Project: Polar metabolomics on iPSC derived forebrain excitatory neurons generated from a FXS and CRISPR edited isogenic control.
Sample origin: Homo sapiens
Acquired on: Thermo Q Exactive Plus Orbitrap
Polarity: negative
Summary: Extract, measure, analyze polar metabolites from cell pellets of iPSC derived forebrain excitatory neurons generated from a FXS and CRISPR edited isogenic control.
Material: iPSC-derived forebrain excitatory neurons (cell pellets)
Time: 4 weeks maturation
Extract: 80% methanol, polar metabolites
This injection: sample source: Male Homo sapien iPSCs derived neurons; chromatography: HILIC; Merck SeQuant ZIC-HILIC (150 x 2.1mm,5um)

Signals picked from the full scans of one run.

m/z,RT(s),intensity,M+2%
331.029,369,3.4e4,-
207.545,371,1.5e5,-
231.023,371,1.0e5,-
113.023,371,3.8e4,-
438.080,372,1.4e5,-
130.929,372,6.0e4,-
127.075,372,3.2e4,-
460.062,374,4.0e4,-
117.019,375,1.0e5,-
135.038,375,4.8e4,-
248.080,375,4.4e4,-
176.065,375,4.0e4,-
115.058,376,3.7e4,-
71.012,376,3.4e4,-
99.007,376,3.4e4,-
155.045,378,9.6e4,-
102.018,378,5.6e4,-
96.044,378,4.4e4,-
172.992,379,6.2e4,-
145.061,379,4.5e4,-
100.003,379,4.4e4,-
164.057,379,3.3e4,-
117.020,381,1.1e5,-
194.905,381,8.2e4,-
79.029,381,5.9e4,-
139.014,381,3.6e4,-
141.020,381,3.2e4,-
182.056,382,5.5e4,-
141.030,382,4.1e4,-
84.027,382,3.9e4,-
72.992,382,3.4e4,-
170.072,384,3.6e4,-
268.925,384,3.5e4,-
178.073,384,3.5e4,-
197.057,384,3.3e4,-
90.026,384,3.2e4,-
243.062,384,4.1e4,-
116.927,385,1.8e5,-
162.959,385,1.7e5,-
228.932,385,1.2e5,-
